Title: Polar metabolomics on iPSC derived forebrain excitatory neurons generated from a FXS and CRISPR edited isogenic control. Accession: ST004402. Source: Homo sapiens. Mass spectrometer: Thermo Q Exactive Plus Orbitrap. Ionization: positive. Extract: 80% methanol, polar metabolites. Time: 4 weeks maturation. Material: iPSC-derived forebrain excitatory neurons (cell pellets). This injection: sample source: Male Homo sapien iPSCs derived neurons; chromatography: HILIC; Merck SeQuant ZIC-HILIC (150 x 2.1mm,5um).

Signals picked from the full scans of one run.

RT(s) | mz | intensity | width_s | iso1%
491 | 133.080 | 1.4e7 | 14 | 2
491 | 104.107 | 1.3e7 | 12 | 5
491 | 280.092 | 9.1e6 | 13 | 8
491 | 133.074 | 3.7e6 | 14 | 5
491 | 296.066 | 7.1e5 | 14 | 9
493 | 132.077 | 3.1e8 | 14 | 0
493 | 90.055 | 1.2e7 | 10 | 4
493 | 154.059 | 6.2e5 | 14 | -
494 | 118.086 | 1.3e7 | 13 | -
494 | 114.066 | 8.2e6 | 19 | 5
494 | 136.048 | 9.7e5 | 14 | -
496 | 169.058 | 1.4e6 | 4 | -
497 | 84.045 | 4.7e6 | 4 | -
497 | 129.066 | 2.3e6 | 23 | 6
499 | 156.077 | 1.2e7 | 10 | -
499 | 131.053 | 3.0e6 | 6 | -
499 | 86.097 | 1.7e6 | 55 | -
500 | 84.045 | 1.7e7 | 4 | -
500 | 101.071 | 1.7e6 | 6 | -
501 | 151.048 | 1.4e6 | 9 | -
501 | 131.118 | 1.2e6 | 22 | -
501 | 132.102 | 8.8e5 | 16 | -
504 | 169.058 | 7.6e6 | 16 | -
504 | 171.076 | 2.8e6 | 16 | 10
504 | 152.032 | 9.5e5 | 17 | 9
506 | 147.076 | 1.1e8 | 13 | 0
506 | 130.050 | 1.1e8 | 14 | 6
506 | 148.080 | 6.2e6 | 12 | 2
506 | 101.071 | 2.6e6 | 9 | 5
506 | 123.055 | 2.6e6 | 12 | 11
506 | 664.116 | 2.2e6 | 13 | 28
506 | 146.092 | 9.6e5 | 9 | 19
506 | 332.561 | 5.4e5 | 12 | 26
507 | 84.045 | 2.5e7 | 7 | 4
507 | 123.055 | 2.8e6 | 12 | 10
507 | 148.073 | 8.2e5 | 14 | 7
509 | 191.040 | 1.1e6 | 22 | 6
509 | 111.056 | 6.9e5 | 23 | -
510 | 118.086 | 1.3e7 | 73 | -
510 | 74.097 | 4.4e6 | 7 | -
510 | 178.059 | 8.1e5 | 35 | -
511 | 133.061 | 1.1e6 | 13 | 6
513 | 365.105 | 2.5e6 | 17 | 14
514 | 132.102 | 8.5e5 | 13 | -
516 | 576.193 | 8.3e5 | 17 | 22
517 | 83.061 | 7.3e5 | 33 | -
520 | 104.071 | 7.6e6 | 7 | -
522 | 86.061 | 2.9e6 | 6 | 5
523 | 74.097 | 4.7e6 | 16 | -
526 | 104.071 | 1.1e7 | 9 | 5
526 | 87.045 | 4.3e6 | 13 | 4
526 | 86.061 | 4.0e6 | 7 | 4
526 | 178.123 | 2.1e6 | 44 | -
526 | 136.062 | 1.9e6 | 32 | 6
526 | 308.091 | 1.7e6 | 14 | 12
526 | 250.051 | 1.3e6 | 37 | 9
526 | 330.073 | 7.6e5 | 12 | 11
526 | 111.056 | 7.1e5 | 16 | -
526 | 90.092 | 7.1e5 | 40 | -
527 | 156.077 | 3.6e7 | 14 | 7
527 | 110.072 | 1.1e7 | 14 | 6
527 | 120.066 | 1.0e6 | 24 | -
529 | 83.061 | 1.4e6 | 12 | -
529 | 88.040 | 9.9e5 | 7 | -
529 | 95.061 | 7.3e5 | 23 | -
530 | 106.050 | 5.8e6 | 13 | 4
530 | 198.037 | 8.1e5 | 10 | 9
530 | 220.019 | 7.0e5 | 11 | -
530 | 76.040 | 5.8e5 | 11 | -
532 | 148.060 | 3.8e7 | 11 | 6
532 | 130.050 | 1.7e7 | 13 | -
532 | 84.045 | 9.6e6 | 10 | 4
532 | 102.055 | 3.1e6 | 11 | 4
532 | 132.102 | 9.4e5 | 37 | -
532 | 216.063 | 6.3e5 | 13 | -
532 | 113.108 | 6.2e5 | 85 | -
533 | 118.061 | 3.5e6 | 13 | 4
533 | 399.144 | 3.1e6 | 11 | 16
533 | 88.040 | 9.5e5 | 10 | -
535 | 176.055 | 7.9e5 | 13 | -
536 | 206.055 | 6.4e6 | 23 | 6
536 | 262.050 | 3.7e6 | 32 | -
536 | 184.059 | 7.9e5 | 6 | -
536 | 222.029 | 5.7e5 | 20 | -
537 | 184.084 | 1.4e6 | 17 | -
537 | 381.103 | 6.7e5 | 9 | 18
539 | 184.080 | 2.0e6 | 19 | -
539 | 134.045 | 1.2e6 | 13 | -
539 | 184.049 | 1.1e6 | 17 | -
539 | 184.094 | 6.8e5 | 10 | -
542 | 184.073 | 5.0e8 | 17 | 6
542 | 162.076 | 1.2e6 | 13 | 11
542 | 98.985 | 8.8e5 | 14 | -
542 | 144.066 | 6.9e5 | 14 | -
543 | 367.139 | 5.0e7 | 14 | 10
543 | 389.121 | 2.4e6 | 19 | 13
543 | 125.000 | 2.2e6 | 17 | -
543 | 550.205 | 2.0e6 | 13 | 18
543 | 185.071 | 1.7e6 | 17 | -
543 | 134.045 | 1.3e6 | 9 | -
